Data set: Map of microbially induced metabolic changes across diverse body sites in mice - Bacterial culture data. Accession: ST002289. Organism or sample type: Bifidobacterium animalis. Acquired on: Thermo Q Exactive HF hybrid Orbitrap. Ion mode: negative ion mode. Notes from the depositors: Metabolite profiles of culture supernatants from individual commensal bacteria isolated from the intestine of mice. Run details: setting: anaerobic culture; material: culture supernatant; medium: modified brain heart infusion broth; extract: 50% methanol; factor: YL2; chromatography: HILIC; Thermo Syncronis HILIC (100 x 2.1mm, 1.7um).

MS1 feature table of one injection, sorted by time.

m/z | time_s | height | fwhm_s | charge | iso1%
112.669 | 381 | 1.2e4 | 12 | - | -
494.931 | 381 | 1.1e4 | 7 | - | -
279.108 | 382 | 9.9e4 | 5 | 1 | 13
334.918 | 382 | 9.1e4 | 23 | - | -
360.972 | 382 | 4.2e4 | 17 | - | -
422.936 | 382 | 3.7e4 | 6 | - | -
235.119 | 382 | 2.7e4 | 5 | - | -
112.994 | 382 | 2.7e4 | 4 | - | -
424.935 | 382 | 1.8e4 | 6 | - | -
112.665 | 382 | 1.6e4 | 15 | - | -
113.307 | 382 | 1.4e4 | 23 | - | -
409.309 | 382 | 1.3e4 | 26 | - | -
630.875 | 382 | 1.2e4 | 11 | - | -
255.134 | 382 | 1.1e4 | 83 | - | -
530.863 | 382 | 8.9e4 | 16 | - | -
386.938 | 382 | 6.1e4 | 14 | - | -
182.976 | 382 | 4.4e4 | 22 | - | -
112.977 | 382 | 3.3e4 | 7 | - | -
396.889 | 382 | 3.1e4 | 19 | - | -
732.856 | 382 | 2.9e4 | 6 | - | -
234.100 | 382 | 2.2e4 | 6 | - | -
435.892 | 382 | 1.5e4 | 9 | - | -
564.934 | 382 | 1.4e4 | 9 | - | -
426.944 | 382 | 1.3e4 | 12 | - | -
463.879 | 382 | 1.3e4 | 11 | - | -
507.905 | 382 | 1.3e4 | 6 | - | -
460.881 | 382 | 1.1e4 | 12 | - | -
529.135 | 382 | 1.1e4 | 2 | - | -
392.894 | 383 | 3.4e4 | 22 | - | -
324.906 | 383 | 2.3e4 | 27 | - | -
690.876 | 383 | 1.8e4 | 4 | - | -
112.656 | 383 | 1.3e4 | 7 | - | -
398.884 | 383 | 1.2e4 | 16 | - | -
624.033 | 383 | 1.1e4 | 12 | - | -
84.990 | 384 | 9.3e4 | 6 | - | -
557.256 | 384 | 3.3e4 | 5 | 1 | 36
704.804 | 384 | 2.3e4 | 22 | - | -
664.869 | 384 | 2.2e4 | 7 | - | -
332.999 | 384 | 1.5e4 | 9 | - | -
625.244 | 384 | 1.3e4 | 6 | - | -
638.862 | 384 | 1.1e4 | 10 | - | -
512.876 | 384 | 1.1e4 | 12 | - | -
489.269 | 384 | 7.1e4 | 7 | 1 | 27
328.902 | 384 | 2.8e4 | 22 | - | -
682.811 | 384 | 2.4e4 | 17 | - | -
622.841 | 384 | 2.0e4 | 14 | - | -
594.840 | 384 | 1.8e4 | 22 | - | -
491.931 | 384 | 1.6e4 | 12 | - | -
734.825 | 384 | 1.5e4 | 8 | - | -
251.802 | 384 | 1.1e4 | 18 | - | -
688.830 | 385 | 9.4e4 | 15 | 1 | 13
488.059 | 385 | 3.9e4 | 24 | - | -
666.837 | 385 | 3.0e4 | 15 | - | -
334.924 | 385 | 2.9e4 | 21 | - | -
355.957 | 385 | 2.9e4 | 19 | - | -
428.959 | 385 | 2.4e4 | 16 | - | -
496.947 | 385 | 2.1e4 | 13 | - | -
256.919 | 385 | 2.0e4 | 30 | - | -
444.889 | 385 | 1.6e4 | 14 | - | -
512.920 | 385 | 1.4e4 | 19 | - | -
646.854 | 385 | 1.3e4 | 9 | - | -
580.907 | 385 | 1.1e4 | 14 | - | -
369.176 | 385 | 3.7e4 | 6 | - | -
706.849 | 385 | 2.1e4 | 6 | - | -
437.163 | 385 | 1.4e4 | 5 | - | -
546.837 | 386 | 4.2e4 | 24 | - | -
112.995 | 386 | 3.0e4 | 5 | - | -
510.879 | 386 | 2.7e4 | 16 | - | -
698.863 | 386 | 2.6e4 | 7 | - | -
602.052 | 386 | 1.9e4 | 23 | - | -
229.118 | 386 | 1.9e4 | 5 | - | -
556.046 | 386 | 1.7e4 | 24 | - | -
674.853 | 386 | 1.6e4 | 12 | - | -
551.281 | 386 | 1.5e4 | 7 | - | -
408.867 | 386 | 1.2e4 | 7 | - | -
680.843 | 386 | 1.2e4 | 8 | - | -
598.850 | 387 | 5.8e4 | 16 | - | -
159.869 | 387 | 4.2e4 | 4 | - | -
636.816 | 387 | 3.2e4 | 17 | - | -
578.866 | 387 | 1.7e4 | 13 | - | -
330.897 | 387 | 1.5e4 | 8 | - | -
606.873 | 387 | 1.4e4 | 13 | - | -
542.244 | 387 | 1.4e4 | 4 | - | -
714.836 | 387 | 1.3e4 | 9 | - | -
662.827 | 387 | 1.3e4 | 14 | - | -
658.886 | 387 | 1.3e4 | 7 | - | -
348.118 | 387 | 1.1e4 | 4 | - | -
391.207 | 387 | 1.1e4 | 9 | - | -
123.911 | 387 | 3.5e4 | 6 | - | -
554.853 | 387 | 2.7e4 | 21 | - | -
249.032 | 387 | 2.1e4 | 11 | - | -
316.842 | 387 | 1.4e4 | 10 | - | -
317.051 | 387 | 1.2e4 | 15 | - | -
470.892 | 388 | 6.3e4 | 15 | - | -
478.850 | 388 | 5.4e4 | 25 | - | -
113.989 | 388 | 3.1e4 | 24 | - | -
402.911 | 388 | 2.4e4 | 21 | - | -
470.898 | 388 | 2.3e4 | 14 | - | -
112.656 | 388 | 1.4e4 | 11 | - | -
333.924 | 389 | 5.9e4 | 23 | - | -
486.866 | 389 | 3.1e4 | 21 | - | -
112.995 | 389 | 2.6e4 | 11 | - | -
306.156 | 389 | 2.4e4 | 4 | - | -
113.316 | 389 | 1.5e4 | 8 | - | -
748.830 | 389 | 1.3e4 | 4 | - | -
400.086 | 389 | 1.3e4 | 27 | - | -
84.990 | 389 | 9.9e4 | 11 | - | -
102.948 | 389 | 8.7e4 | 7 | - | -
500.842 | 389 | 3.8e4 | 14 | - | -
94.980 | 390 | 4.4e4 | 4 | - | -
112.975 | 390 | 3.1e4 | 4 | - | -
162.967 | 390 | 1.9e4 | 4 | - | -
427.181 | 390 | 1.7e4 | 5 | - | -
180.927 | 390 | 1.7e4 | 11 | - | -
553.859 | 390 | 1.7e4 | 19 | - | -
146.908 | 390 | 1.4e4 | 26 | - | -
417.884 | 390 | 1.3e4 | 19 | - | -
352.161 | 390 | 1.3e4 | 4 | - | -
439.918 | 390 | 1.1e4 | 12 | - | -
410.863 | 390 | 1.0e5 | 11 | - | -
192.928 | 390 | 4.2e4 | 4 | - | -
112.977 | 390 | 3.6e4 | 3 | - | -
151.996 | 390 | 3.1e4 | 32 | - | -
526.853 | 390 | 2.4e4 | 16 | - | -
501.030 | 390 | 2.3e4 | 6 | - | -
185.056 | 390 | 1.5e4 | 6 | - | -
259.918 | 390 | 1.4e4 | 11 | - | -
504.033 | 390 | 1.3e4 | 14 | - | -
436.166 | 390 | 1.3e4 | 10 | - | -
449.017 | 390 | 1.3e4 | 5 | - | -
349.897 | 390 | 1.1e4 | 11 | - | -
112.963 | 391 | 9.9e4 | 3 | - | -
300.191 | 391 | 6.4e4 | 13 | 1 | 22
365.056 | 391 | 4.8e4 | 6 | - | -
433.043 | 391 | 3.2e4 | 4 | - | -
299.917 | 391 | 2.8e4 | 30 | - | -
368.178 | 391 | 2.7e4 | 6 | - | -
625.333 | 391 | 2.1e4 | 11 | - | -
249.804 | 391 | 1.9e4 | 27 | - | -
319.051 | 391 | 1.6e4 | 4 | - | -
313.043 | 391 | 1.4e4 | 4 | - | -
569.017 | 391 | 1.2e4 | 6 | - | -
121.913 | 392 | 8.8e4 | 14 | - | -
418.879 | 392 | 3.0e4 | 23 | - | -
112.977 | 392 | 2.9e4 | 4 | - | -
347.121 | 392 | 2.3e4 | 4 | - | -
181.018 | 392 | 1.6e4 | 13 | - | -
279.134 | 392 | 3.9e4 | 4 | - | -
198.944 | 392 | 1.7e4 | 15 | - | -
113.008 | 393 | 6.3e4 | 3 | - | -
327.133 | 393 | 1.9e4 | 6 | - | -
112.963 | 394 | 1.4e4 | 3 | - | -
112.977 | 394 | 3.1e4 | 4 | - | -
355.161 | 394 | 2.1e4 | 6 | - | -
112.960 | 394 | 1.3e4 | 6 | - | -
195.113 | 394 | 1.1e4 | 5 | - | -
179.055 | 395 | 4.3e4 | 8 | - | -
568.829 | 395 | 3.5e4 | 17 | - | -
420.072 | 395 | 3.3e4 | 26 | - | -
534.064 | 395 | 3.2e4 | 22 | - | -
482.051 | 395 | 2.4e4 | 13 | - | -
112.995 | 395 | 2.3e4 | 8 | - | -
352.085 | 395 | 2.3e4 | 29 | - | -
485.872 | 395 | 2.0e4 | 18 | - | -
426.836 | 395 | 1.5e4 | 15 | - | -
113.007 | 396 | 3.3e4 | 3 | - | -
268.177 | 396 | 3.0e4 | 6 | - | -
256.093 | 396 | 2.8e4 | 5 | - | -
432.855 | 396 | 2.5e4 | 14 | - | -
249.033 | 396 | 1.5e4 | 4 | - | -
399.090 | 396 | 1.2e4 | 15 | - | -
494.824 | 396 | 1.2e4 | 11 | - | -
281.110 | 396 | 6.5e4 | 5 | 1 | 14
349.098 | 396 | 2.6e4 | 4 | 1 | 10
417.085 | 396 | 1.4e4 | 4 | - | -
314.182 | 396 | 1.2e4 | 5 | - | -
165.902 | 396 | 1.1e4 | 14 | - | -
412.861 | 396 | 1.1e4 | 4 | - | -
280.907 | 397 | 1.1e5 | 23 | - | -
466.077 | 397 | 6.3e4 | 27 | - | -
112.977 | 397 | 2.4e4 | 5 | - | -
282.905 | 397 | 1.4e4 | 13 | - | -
180.927 | 397 | 1.4e4 | 4 | - | -
102.948 | 397 | 9.7e4 | 9 | - | -
192.928 | 397 | 3.8e4 | 6 | - | -
112.993 | 397 | 3.3e4 | 8 | - | -
112.977 | 397 | 2.8e4 | 8 | - | -
389.145 | 397 | 1.2e4 | 3 | - | -
212.920 | 397 | 1.1e4 | 5 | - | -
243.170 | 397 | 1.1e4 | 4 | - | -
159.869 | 398 | 7.6e4 | 11 | - | -
329.110 | 398 | 4.1e4 | 3 | - | -
226.801 | 398 | 2.9e4 | 11 | - | -
315.098 | 398 | 2.4e4 | 3 | - | -
330.202 | 398 | 1.9e4 | 5 | - | -
228.797 | 398 | 1.6e4 | 7 | - | -
92.007 | 398 | 1.2e4 | 7 | - | -
390.879 | 399 | 7.3e4 | 2 | - | -
366.873 | 399 | 6.5e4 | 2 | - | -
442.892 | 399 | 5.4e4 | 3 | - | -
324.888 | 399 | 4.7e4 | 3 | - | -
256.901 | 399 | 3.8e4 | 2 | - | -
376.902 | 399 | 3.4e4 | 2 | - | -
338.865 | 399 | 3.2e4 | 2 | - | -
248.886 | 399 | 3.1e4 | 10 | - | -
186.917 | 399 | 3.0e4 | 3 | - | -
316.873 | 399 | 2.9e4 | 2 | - | -
226.799 | 399 | 2.6e4 | 14 | - | -
384.860 | 399 | 2.3e4 | 3 | - | -
136.909 | 399 | 7.3e4 | 17 | - | -
120.927 | 399 | 6.3e4 | 16 | - | -
348.812 | 399 | 3.0e4 | 2 | - | -
94.907 | 399 | 2.9e4 | 2 | - | -
360.792 | 399 | 2.5e4 | 2 | - | -
319.081 | 399 | 2.2e4 | 2 | - | -
406.771 | 399 | 1.8e4 | 2 | - | -
402.777 | 399 | 1.5e4 | 4 | - | -
308.779 | 399 | 1.5e4 | 13 | - | -
125.873 | 400 | 1.1e5 | 8 | - | -
247.111 | 400 | 1.1e5 | 4 | - | -
234.847 | 400 | 4.7e4 | 15 | - | -
355.160 | 400 | 2.5e4 | 7 | - | -
297.100 | 400 | 2.0e4 | 3 | - | -
305.069 | 400 | 2.0e4 | 3 | - | -
634.521 | 400 | 1.8e4 | 10 | - | -
283.087 | 400 | 1.4e4 | 2 | - | -
199.856 | 400 | 1.3e4 | 5 | - | -
458.649 | 401 | 1.0e5 | 9 | - | -
444.672 | 401 | 9.6e4 | 10 | - | -
518.604 | 401 | 9.1e4 | 10 | - | -
416.664 | 401 | 6.4e4 | 7 | - | -
398.693 | 401 | 5.8e4 | 8 | - | -
516.607 | 401 | 5.6e4 | 10 | - | -
478.617 | 401 | 3.9e4 | 8 | - | -
420.658 | 401 | 3.8e4 | 7 | - | -
456.652 | 401 | 3.8e4 | 9 | - | -
594.533 | 401 | 3.7e4 | 8 | - | -
362.700 | 401 | 3.1e4 | 7 | - | -
562.585 | 401 | 2.9e4 | 10 | - | -
514.610 | 401 | 2.6e4 | 10 | - | -
390.707 | 401 | 2.5e4 | 9 | - | -
220.797 | 401 | 2.5e4 | 8 | - | -
211.873 | 401 | 2.2e4 | 5 | - | -
437.719 | 401 | 2.1e4 | 2 | - | -
267.846 | 401 | 1.9e4 | 2 | - | -
92.934 | 401 | 1.7e4 | 4 | - | -
550.552 | 401 | 1.6e4 | 6 | - | -
336.713 | 401 | 1.6e4 | 6 | - | -
374.679 | 401 | 1.5e4 | 5 | - | -
492.593 | 401 | 1.4e4 | 6 | - | -
203.843 | 401 | 1.3e4 | 7 | - | -
396.003 | 401 | 1.2e4 | 7 | - | -
164.838 | 401 | 1.1e5 | 6 | - | -
460.646 | 401 | 1.1e5 | 10 | - | -
404.684 | 401 | 6.7e4 | 10 | - | -
578.559 | 401 | 5.0e4 | 9 | - | -
437.988 | 401 | 4.4e4 | 12 | - | -
574.565 | 401 | 3.5e4 | 10 | - | -
414.667 | 401 | 3.3e4 | 6 | - | -
464.640 | 401 | 2.8e4 | 10 | - | -
391.137 | 401 | 2.7e4 | 4 | - | -
596.530 | 401 | 2.0e4 | 7 | - | -
218.799 | 401 | 1.8e4 | 8 | - | -
497.943 | 401 | 1.6e4 | 7 | - | -
199.751 | 401 | 1.6e4 | 5 | - | -
495.678 | 401 | 1.6e4 | 2 | - | -
453.693 | 401 | 1.3e4 | 4 | - | -
490.722 | 401 | 1.2e4 | 2 | - | -
228.812 | 402 | 1.0e5 | 8 | - | -
462.643 | 402 | 6.1e4 | 10 | - | -
418.661 | 402 | 6.1e4 | 7 | - | -
576.562 | 402 | 5.7e4 | 10 | - | -
356.709 | 402 | 5.3e4 | 7 | - | -
274.791 | 402 | 5.3e4 | 10 | - | -
474.622 | 402 | 5.1e4 | 8 | - | -
156.877 | 402 | 4.7e4 | 10 | - | -
332.749 | 402 | 3.6e4 | 9 | - | -
82.972 | 402 | 3.6e4 | 4 | - | -
242.789 | 402 | 3.3e4 | 7 | - | -
536.575 | 402 | 3.1e4 | 9 | - | -
522.598 | 402 | 3.1e4 | 11 | - | -
495.947 | 402 | 3.0e4 | 12 | - | -
448.666 | 402 | 2.9e4 | 10 | - | -
240.792 | 402 | 2.7e4 | 7 | - | -
439.716 | 402 | 2.6e4 | 3 | - | -
590.539 | 402 | 2.5e4 | 7 | - | -
304.741 | 402 | 2.4e4 | 8 | - | -
182.834 | 402 | 2.3e4 | 7 | - | -
184.831 | 402 | 2.3e4 | 8 | - | -
652.492 | 402 | 2.3e4 | 5 | - | -
497.675 | 402 | 2.3e4 | 4 | - | -
406.681 | 402 | 2.2e4 | 7 | - | -
290.765 | 402 | 1.8e4 | 9 | - | -
177.859 | 402 | 1.6e4 | 7 | - | -
170.855 | 402 | 1.6e4 | 5 | - | -
203.889 | 402 | 1.6e4 | 2 | - | -
582.553 | 402 | 1.6e4 | 7 | - | -
244.786 | 402 | 1.5e4 | 7 | - | -
223.899 | 402 | 1.5e4 | 10 | - | -
490.596 | 402 | 1.5e4 | 6 | - | -
316.721 | 402 | 1.4e4 | 5 | - | -
492.719 | 402 | 1.4e4 | 3 | - | -
552.549 | 402 | 1.3e4 | 4 | - | -
524.595 | 402 | 1.3e4 | 7 | - | -
205.886 | 402 | 1.3e4 | 4 | - | -
174.860 | 402 | 1.3e4 | 6 | - | -
434.761 | 402 | 1.2e4 | 3 | - | -
610.507 | 402 | 1.2e4 | 7 | - | -
222.794 | 402 | 1.2e4 | 5 | - | -
263.844 | 402 | 1.1e4 | 4 | - | -
265.841 | 402 | 1.1e4 | 2 | - | -
618.547 | 402 | 1.1e4 | 5 | - | -
80.974 | 402 | 9.4e4 | 10 | - | -
346.726 | 402 | 8.0e4 | 8 | - | -
358.706 | 402 | 7.7e4 | 7 | - | -
214.835 | 402 | 7.4e4 | 10 | - | -
302.744 | 402 | 7.3e4 | 9 | - | -
360.703 | 402 | 6.8e4 | 8 | - | -
382.719 | 402 | 6.7e4 | 10 | - | -
170.854 | 402 | 6.5e4 | 8 | - | -
592.536 | 402 | 3.8e4 | 10 | - | -
532.581 | 402 | 3.2e4 | 9 | - | -
580.557 | 402 | 3.2e4 | 10 | - | -
321.078 | 402 | 2.9e4 | 14 | - | -
164.796 | 402 | 2.3e4 | 5 | - | -
348.723 | 402 | 2.0e4 | 8 | - | -
178.858 | 402 | 1.5e4 | 8 | - | -
394.007 | 402 | 1.3e4 | 9 | - | -
432.638 | 402 | 1.3e4 | 8 | - | -
451.965 | 402 | 1.2e4 | 10 | - | -
153.868 | 402 | 1.1e4 | 3 | - | -
322.071 | 403 | 9.8e4 | 14 | 1 | 13
388.710 | 403 | 8.0e4 | 10 | - | -
298.750 | 403 | 7.8e4 | 8 | - | -
217.029 | 403 | 7.2e4 | 10 | - | -
502.630 | 403 | 6.3e4 | 10 | - | -
446.669 | 403 | 5.9e4 | 10 | - | -
476.619 | 403 | 5.6e4 | 7 | - | -
435.991 | 403 | 5.0e4 | 12 | - | -
136.861 | 403 | 4.6e4 | 9 | - | -
112.897 | 403 | 4.3e4 | 9 | - | -
534.578 | 403 | 4.1e4 | 7 | - | -
560.588 | 403 | 4.0e4 | 10 | - | -
498.636 | 403 | 2.4e4 | 10 | - | -
197.859 | 403 | 2.0e4 | 5 | - | -
120.928 | 403 | 1.9e4 | 9 | - | -
480.613 | 403 | 1.8e4 | 7 | - | -
159.844 | 403 | 1.5e4 | 5 | - | -
466.637 | 403 | 1.5e4 | 4 | - | -
650.494 | 403 | 1.4e4 | 8 | - | -
608.510 | 403 | 1.3e4 | 7 | - | -
572.568 | 403 | 1.3e4 | 8 | - | -
548.554 | 403 | 1.2e4 | 5 | - | -
648.497 | 403 | 1.1e4 | 4 | - | -
442.675 | 404 | 8.1e4 | 10 | - | -
82.972 | 404 | 3.7e4 | 6 | - | -
558.591 | 404 | 2.7e4 | 9 | - | -
180.859 | 404 | 2.2e4 | 8 | - | -
164.874 | 404 | 2.2e4 | 8 | - | -
119.946 | 404 | 2.0e4 | 15 | - | -
538.572 | 404 | 1.5e4 | 8 | - | -
414.713 | 404 | 1.5e4 | 8 | - | -
222.029 | 404 | 1.1e5 | 5 | - | -
92.944 | 404 | 1.0e5 | 7 | - | -
94.942 | 404 | 6.9e4 | 5 | - | -
352.761 | 404 | 4.4e4 | 13 | - | -
221.902 | 404 | 4.3e4 | 10 | - | -
224.026 | 404 | 3.3e4 | 5 | - | -
410.719 | 404 | 2.9e4 | 10 | - | -
102.976 | 404 | 2.2e4 | 10 | - | -
230.809 | 404 | 2.1e4 | 8 | - | -
92.934 | 404 | 2.0e4 | 12 | - | -
217.864 | 404 | 1.9e4 | 8 | - | -
472.671 | 404 | 1.9e4 | 7 | - | -
164.875 | 404 | 1.8e4 | 5 | - | -
164.796 | 404 | 1.7e4 | 5 | - | -
638.515 | 404 | 1.6e4 | 2 | - | -
632.524 | 404 | 1.5e4 | 5 | - | -
279.988 | 404 | 1.4e4 | 3 | - | -
177.912 | 404 | 1.4e4 | 7 | - | -
328.113 | 404 | 1.4e4 | 5 | - | -
195.760 | 404 | 1.3e4 | 5 | - | -
378.033 | 405 | 8.9e4 | 13 | 1 | 12
338.784 | 405 | 5.7e4 | 13 | - | -
520.601 | 405 | 5.6e4 | 10 | - | -
500.633 | 405 | 5.1e4 | 10 | - | -
429.197 | 405 | 3.4e4 | 4 | - | -
299.972 | 405 | 3.3e4 | 5 | - | -
440.678 | 405 | 3.3e4 | 10 | - | -
521.184 | 405 | 3.1e4 | 2 | - | -
336.168 | 405 | 2.6e4 | 12 | - | -
326.909 | 405 | 2.5e4 | 4 | - | -
248.032 | 405 | 2.4e4 | 5 | - | -
200.047 | 405 | 2.4e4 | 4 | - | -
324.911 | 405 | 2.3e4 | 5 | - | -
553.905 | 405 | 1.9e4 | 10 | - | -
439.985 | 405 | 1.8e4 | 10 | - | -
564.582 | 405 | 1.8e4 | 9 | - | -
636.518 | 405 | 1.8e4 | 10 | - | -
238.841 | 405 | 1.7e4 | 13 | - | -
